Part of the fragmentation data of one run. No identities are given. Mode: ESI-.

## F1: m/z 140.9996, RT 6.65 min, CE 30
strong (>30%): 73.552 77.675 77.861 90.706 105.651 120.850

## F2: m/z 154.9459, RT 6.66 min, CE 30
strong (>30%): 154.946
medium (5-30%): 72.991
weak (<5%): 73.028

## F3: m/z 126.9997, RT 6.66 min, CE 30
strong (>30%): 112.640

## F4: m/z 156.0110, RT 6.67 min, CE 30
strong (>30%): 92.049 156.011
weak (<5%): 78.972 79.980

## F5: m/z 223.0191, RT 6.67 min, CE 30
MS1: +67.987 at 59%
strong (>30%): 141.015
medium (5-30%): 99.004
weak (<5%): 166.136

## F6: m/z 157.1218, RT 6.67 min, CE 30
strong (>30%): 113.925 157.122
medium (5-30%): 75.007 93.052 98.937
weak (<5%): 77.906 89.023 113.096

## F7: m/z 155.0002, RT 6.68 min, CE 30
strong (>30%): 72.991
medium (5-30%): 83.504 150.998

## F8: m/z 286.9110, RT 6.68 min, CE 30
strong (>30%): 232.924
weak (<5%): 157.882 203.046 214.912

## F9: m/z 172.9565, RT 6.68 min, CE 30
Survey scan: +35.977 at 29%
strong (>30%): 154.946
medium (5-30%): 172.956

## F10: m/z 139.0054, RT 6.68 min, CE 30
strong (>30%): 96.958
medium (5-30%): 139.005
weak (<5%): 107.087 127.968

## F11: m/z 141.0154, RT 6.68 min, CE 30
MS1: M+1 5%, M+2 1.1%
strong (>30%): 105.850 117.531

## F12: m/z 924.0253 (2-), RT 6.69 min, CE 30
strong (>30%): 89.023 101.023 113.023 247.082 646.611 924.015
medium (5-30%): 71.012 73.028 100.038 163.059

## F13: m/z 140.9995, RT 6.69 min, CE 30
strong (>30%): 73.831 108.482 116.397 126.267 128.832

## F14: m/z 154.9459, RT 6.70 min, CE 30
strong (>30%): 154.946
medium (5-30%): 72.991
weak (<5%): 100.328 109.969 124.408

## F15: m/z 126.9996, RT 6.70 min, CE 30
strong (>30%): 76.784 85.625

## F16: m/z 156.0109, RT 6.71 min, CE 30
strong (>30%): 92.049 156.011
weak (<5%): 78.972 79.980

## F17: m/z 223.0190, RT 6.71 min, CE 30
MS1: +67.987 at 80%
strong (>30%): 141.015
weak (<5%): 70.583 81.399 169.338 194.518 201.205

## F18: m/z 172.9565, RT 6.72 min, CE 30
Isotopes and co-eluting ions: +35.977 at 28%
strong (>30%): 154.946
medium (5-30%): 172.956

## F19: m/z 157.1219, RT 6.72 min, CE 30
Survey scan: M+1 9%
strong (>30%): 113.925 157.122
medium (5-30%): 93.052 98.938
weak (<5%): 75.007 96.974 113.096

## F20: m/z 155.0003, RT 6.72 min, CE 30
strong (>30%): 72.991 90.929

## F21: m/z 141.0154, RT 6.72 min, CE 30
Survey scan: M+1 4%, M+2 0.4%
strong (>30%): 70.212 117.084

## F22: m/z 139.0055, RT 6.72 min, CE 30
strong (>30%): 96.958
medium (5-30%): 75.983 100.118 139.006

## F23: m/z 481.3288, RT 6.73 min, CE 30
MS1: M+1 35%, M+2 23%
strong (>30%): 91.176 100.179 100.662 136.083 186.655 200.820 380.068

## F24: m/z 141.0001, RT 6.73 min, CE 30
strong (>30%): 74.456 77.320

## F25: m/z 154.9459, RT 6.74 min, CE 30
strong (>30%): 154.946
weak (<5%): 72.991 141.130

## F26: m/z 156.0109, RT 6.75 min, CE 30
strong (>30%): 92.049 156.011
weak (<5%): 78.972 79.979

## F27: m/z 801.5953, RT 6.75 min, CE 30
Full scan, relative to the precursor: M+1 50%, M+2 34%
strong (>30%): 94.982 200.848 304.278 364.796 451.132 689.277

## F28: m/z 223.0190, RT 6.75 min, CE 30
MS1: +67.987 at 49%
strong (>30%): 141.015
medium (5-30%): 203.048
weak (<5%): 130.541

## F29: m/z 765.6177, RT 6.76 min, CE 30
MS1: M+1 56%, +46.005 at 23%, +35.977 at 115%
strong (>30%): 149.059
medium (5-30%): 121.064 367.267 435.326 488.366 503.387 571.449 747.606 765.617
weak (<5%): 420.302

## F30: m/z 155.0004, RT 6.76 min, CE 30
strong (>30%): 72.991
medium (5-30%): 72.867 79.252 112.644 115.669

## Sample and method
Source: Homo sapiens
MS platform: Thermo Q Exactive Plus Orbitrap
Preparation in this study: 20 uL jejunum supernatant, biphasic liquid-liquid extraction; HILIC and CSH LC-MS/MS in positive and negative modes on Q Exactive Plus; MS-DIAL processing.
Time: time point 15
Material: jejunum lumen supernatant
Method: CSH, negative mode
This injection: factor: Time point 15
Project: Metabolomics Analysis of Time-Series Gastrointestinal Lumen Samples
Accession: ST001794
